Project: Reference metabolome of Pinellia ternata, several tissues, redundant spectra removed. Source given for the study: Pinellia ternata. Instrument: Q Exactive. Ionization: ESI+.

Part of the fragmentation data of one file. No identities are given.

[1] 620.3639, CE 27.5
58.0660 (100)
561.1641 (14)
620.3640 (55)

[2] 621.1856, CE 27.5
56.9657 (5)
58.0660 (100)
59.0694 (4)
98.9759 (7)
116.9862 (4)
179.0015 (4)
197.0119 (6)
237.0272 (5)
387.1111 (10)
417.1218 (8)
561.1642 (63)

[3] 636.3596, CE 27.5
58.0660 (100)
636.3588 (65)

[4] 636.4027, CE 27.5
118.0654 (4)
125.0000 (7)
144.0808 (12)
172.1125 (4)
176.1434 (22)
202.1591 (100)
220.1696 (91)
300.1360 (77)
618.3902 (8)
636.4022 (41)

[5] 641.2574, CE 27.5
70.0659 (11)
85.0292 (3)
86.0971 (6)
127.0392 (3)
189.0523 (64)
190.0599 (9)
316.1866 (7)
429.1517 (7)
444.1760 (8)
641.2542 (100)

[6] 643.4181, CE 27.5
105.0702 (4)
117.0710 (4)
312.2913 (4)
315.1871 (5)
333.2035 (100)
361.2460 (4)
410.2627 (4)
550.1111 (5)
580.3303 (5)

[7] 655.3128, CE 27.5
69.0981 (3)
407.2241 (5)
419.1807 (4)
433.2076 (5)
434.2110 (5)
435.2193 (8)
462.2037 (5)
463.2107 (4)
521.2574 (12)
549.2496 (16)
581.2758 (4)
595.2925 (12)
609.2691 (10)
655.3091 (100)

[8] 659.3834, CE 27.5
56.9656 (15)
97.9680 (5)
213.0796 (5)
239.0955 (7)
241.1111 (43)
259.1217 (39)
269.1060 (6)
297.1008 (7)
298.1079 (7)
331.1578 (15)
349.1684 (83)
367.1791 (100)
390.1950 (18)
659.3823 (74)

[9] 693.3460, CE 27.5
75.0439 (2)
180.8961 (2)
198.9759 (2)
553.2546 (2)
665.3821 (3)
693.3453 (100)

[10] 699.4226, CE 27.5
67.0550 (1)
67.9305 (1)
81.0705 (2)
91.0552 (1)
93.0704 (1)
95.0863 (1)
220.9520 (1)
223.1245 (1)
333.2029 (1)
336.2073 (1)
699.4243 (100)

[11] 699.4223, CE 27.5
52.9433 (1)
67.0553 (3)
79.0551 (2)
81.0707 (2)
93.0709 (2)
109.0469 (1)
173.2173 (1)
237.8790 (1)
333.2012 (1)
489.9475 (1)
699.4261 (100)

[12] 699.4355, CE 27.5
56.9657 (20)
213.0797 (13)
231.0903 (14)
241.1113 (14)
251.0950 (10)
259.1223 (12)
269.1060 (54)
287.1166 (20)
333.1733 (20)
351.1841 (41)
369.1948 (100)
387.2054 (73)
410.2215 (13)
699.4320 (35)

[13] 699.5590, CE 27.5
84.0814 (5)
91.0548 (11)
314.2840 (13)
332.2946 (100)

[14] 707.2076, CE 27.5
119.0192 (9)
143.0189 (17)
155.0188 (10)
161.0296 (14)
173.0296 (15)
185.0292 (31)
197.0295 (11)
203.0529 (9)
245.0505 (100)
263.0611 (12)
275.0609 (10)
305.0715 (11)
365.0981 (53)
425.1138 (41)

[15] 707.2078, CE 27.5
119.0192 (9)
143.0189 (14)
155.0188 (9)
161.0295 (15)
173.0296 (16)
185.0293 (32)
197.0294 (13)
227.0401 (8)
245.0505 (100)
263.0612 (12)
275.0608 (12)
305.0714 (12)
365.0963 (49)
425.1138 (37)

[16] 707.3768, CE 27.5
67.0550 (1)
87.0448 (1)
93.0705 (1)
364.7591 (1)
531.2936 (1)
535.2684 (1)
707.3762 (100)

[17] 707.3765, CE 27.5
67.0552 (1)
81.0705 (1)
85.0290 (1)
87.0448 (1)
95.0863 (1)
138.8994 (1)
175.1116 (1)
410.3650 (1)
512.7181 (1)
672.4183 (1)
707.3762 (100)

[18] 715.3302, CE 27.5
54.0237 (1)
61.9715 (1)
98.9760 (3)
184.7919 (1)
321.0497 (2)
324.0605 (1)
455.1100 (2)
511.3542 (2)
528.0394 (1)
663.9411 (1)
682.8055 (1)
715.3300 (100)

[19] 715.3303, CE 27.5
55.3875 (2)
68.4942 (2)
68.5953 (2)
69.4481 (7)
72.2744 (2)
94.2531 (2)
321.0514 (2)
715.3301 (100)

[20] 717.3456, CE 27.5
67.0550 (2)
70.0426 (1)
79.0549 (1)
81.0705 (1)
91.0547 (1)
93.0704 (1)
95.0862 (1)
109.1017 (1)
293.0554 (1)
333.2030 (1)
351.2139 (2)
389.2277 (1)
407.2398 (1)
717.3403 (100)

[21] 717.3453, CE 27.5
98.9760 (1)
321.0507 (1)
717.3449 (100)

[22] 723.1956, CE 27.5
98.9761 (4)
261.0281 (5)
381.0793 (100)
441.0912 (10)

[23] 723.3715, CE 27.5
67.0551 (1)
71.0501 (1)
79.0551 (1)
81.0707 (1)
95.0500 (1)
109.1014 (1)
113.0593 (1)
551.2645 (1)
723.3715 (100)

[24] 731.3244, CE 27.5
72.0814 (1)
85.0004 (1)
91.0548 (2)
98.0969 (2)
98.9760 (1)
119.0495 (2)
138.8309 (1)
149.0122 (1)
218.1157 (1)
362.3073 (1)
363.3093 (1)
455.1096 (2)
721.8380 (1)
731.3243 (100)

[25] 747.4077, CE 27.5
437.1935 (100)

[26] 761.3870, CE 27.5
59.9454 (1)
67.0552 (1)
81.0706 (1)
95.0862 (1)
121.1011 (1)
335.2603 (1)
427.1580 (1)
761.3873 (100)

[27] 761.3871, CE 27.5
67.0551 (1)
93.0706 (1)
535.2693 (1)
761.3870 (100)

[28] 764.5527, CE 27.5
58.0660 (100)
312.2167 (71)
453.3434 (9)

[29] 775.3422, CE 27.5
56.9656 (34)
98.9758 (77)
116.9862 (34)
131.0016 (33)
149.0123 (49)
158.9964 (48)
170.9966 (51)
177.0072 (32)
189.0068 (39)
293.0545 (44)
317.1780 (36)
321.0490 (100)
455.1081 (63)
715.3211 (91)

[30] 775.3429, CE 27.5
56.9656 (33)
98.9758 (88)
131.0017 (43)
149.0123 (47)
158.9966 (50)
170.9965 (47)
177.0071 (33)
189.0071 (36)
279.0389 (32)
293.0542 (52)
321.0492 (100)
437.0966 (34)
455.1075 (91)
715.3210 (76)

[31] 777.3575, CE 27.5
98.9758 (77)
116.9862 (32)
131.0016 (35)
149.0123 (37)
158.9966 (43)
170.9964 (41)
177.0072 (32)
189.0071 (40)
261.0280 (26)
293.0544 (40)
321.0492 (100)
437.0966 (29)
455.1075 (61)
717.3366 (82)

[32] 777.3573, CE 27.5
98.9758 (73)
116.9862 (26)
131.0016 (37)
149.0122 (35)
158.9965 (33)
170.9964 (39)
177.0071 (32)
189.0069 (35)
279.0385 (26)
293.0540 (40)
321.0490 (100)
437.0963 (27)
455.1070 (54)
717.3366 (73)

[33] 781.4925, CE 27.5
70.0659 (100)
86.0971 (19)
115.0870 (4)
175.1190 (6)
183.1493 (16)
211.1442 (14)
255.1454 (6)
272.1717 (4)
280.1657 (5)
298.1760 (4)
781.4930 (71)

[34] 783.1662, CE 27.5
56.9657 (29)
98.9759 (93)
110.9758 (27)
116.9863 (45)
128.9861 (33)
161.0123 (29)
219.0177 (63)
237.0282 (100)
255.0173 (50)
273.0283 (45)
381.0490 (61)
399.0600 (92)
441.0709 (49)
561.0919 (46)

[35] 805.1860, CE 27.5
156.9748 (4)
180.9745 (13)
198.9853 (100)
216.9958 (28)
228.9960 (10)
240.9958 (18)
245.0506 (5)
259.0065 (9)
283.0060 (10)
301.0167 (24)
319.0271 (7)
463.0693 (71)

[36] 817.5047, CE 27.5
98.0218 (5)
221.0896 (10)
307.1628 (27)
325.1757 (2)
334.1736 (17)
420.2469 (11)
438.2595 (1)
495.2799 (2)
515.3191 (3)
601.3954 (2)
618.3470 (13)
704.4199 (4)
731.4360 (2)
817.5041 (100)

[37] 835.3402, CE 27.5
166.0866 (8)
172.0393 (16)
198.0914 (17)
204.0657 (28)
215.1178 (14)
226.0866 (6)
243.1129 (85)
255.1127 (7)
257.1283 (6)
285.1234 (91)
315.1337 (6)
317.1495 (100)
641.2615 (11)
655.2762 (8)

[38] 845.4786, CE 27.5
61.0293 (1)
67.0552 (1)
69.0344 (1)
73.0291 (1)
79.0551 (1)
81.0705 (1)
85.0291 (1)
91.0548 (1)
93.0705 (1)
95.0862 (1)
243.0834 (1)
519.2925 (1)
551.2624 (1)
845.4839 (100)

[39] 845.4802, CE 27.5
93.8567 (1)
171.8700 (1)
327.3144 (1)
535.2687 (1)
845.4807 (100)

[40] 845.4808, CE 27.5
195.1747 (1)
689.2126 (1)
705.9506 (2)
845.4813 (100)

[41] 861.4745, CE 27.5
61.0294 (1)
67.0552 (1)
72.0817 (1)
79.0548 (1)
81.0708 (1)
85.0292 (1)
349.1692 (1)
551.2770 (1)
567.2522 (1)
619.2950 (1)
861.4765 (100)

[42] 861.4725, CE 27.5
67.0551 (1)
69.0708 (1)
79.0552 (1)
81.0705 (2)
91.0399 (1)
91.0550 (1)
93.0707 (1)
95.0862 (1)
97.0289 (1)
243.0839 (1)
333.2043 (1)
551.2800 (2)
567.2645 (1)
861.4794 (100)

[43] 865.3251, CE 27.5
70.0658 (3)
86.0972 (1)
175.0367 (19)
189.0527 (7)
205.0473 (31)
427.1373 (1)
437.1599 (2)
441.1531 (2)
442.1644 (1)
455.1674 (14)
865.3230 (100)

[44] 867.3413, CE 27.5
175.0366 (4)
189.0522 (76)
205.0473 (9)
443.1678 (4)
457.1833 (26)
471.1988 (4)
867.3401 (100)

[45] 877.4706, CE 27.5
67.0553 (1)
70.0660 (2)
81.0704 (1)
121.1021 (1)
251.9861 (1)
331.1581 (1)
349.1707 (1)
567.2532 (2)
639.7489 (1)
691.2489 (1)
763.6763 (1)
877.4689 (100)

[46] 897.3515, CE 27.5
189.0522 (57)
190.0599 (2)
205.0472 (14)
219.0628 (3)
439.1726 (3)
444.1748 (3)
457.1832 (28)
471.1989 (5)
473.1777 (2)
487.1933 (3)
655.2360 (4)
897.3504 (100)

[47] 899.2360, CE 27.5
119.0191 (13)
143.0190 (11)
145.0346 (18)
161.0296 (11)
169.0346 (19)
173.0296 (10)
185.0296 (17)
187.0452 (30)
231.0350 (12)
245.0506 (28)
275.0247 (30)
377.0566 (16)
395.0669 (28)
557.1197 (100)

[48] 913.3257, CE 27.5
63.9848 (1)
70.0659 (5)
72.0817 (1)
84.0817 (1)
86.0971 (2)
129.1024 (1)
385.4741 (1)
625.0372 (1)
686.2325 (2)
881.3177 (1)
913.3245 (100)

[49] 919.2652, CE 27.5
137.0598 (100)
201.0547 (66)
234.0680 (27)
262.0627 (29)
277.0862 (32)
283.0609 (19)
290.0572 (55)
305.0806 (85)
325.1068 (25)
337.1067 (100)
355.1180 (24)
799.2218 (31)
823.2220 (20)
853.2335 (45)

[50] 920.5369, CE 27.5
132.0809 (4)
133.0887 (14)
146.0965 (4)
262.1801 (100)
318.2060 (4)
758.4832 (5)
920.5361 (79)

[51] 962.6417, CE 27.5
127.0993 (7)
140.1069 (6)
224.2008 (5)
330.2425 (20)
348.2530 (51)
453.3431 (6)
510.3059 (100)

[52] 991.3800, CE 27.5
311.1363 (5)
468.1910 (5)
542.1884 (5)
602.2110 (14)
616.2264 (6)
797.2996 (100)
829.3271 (22)
991.3738 (26)

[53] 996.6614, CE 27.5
69.0707 (4)
91.0548 (21)
302.2840 (67)
320.2945 (100)

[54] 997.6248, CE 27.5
86.0970 (29)
125.0000 (19)
184.0733 (100)
520.3398 (23)
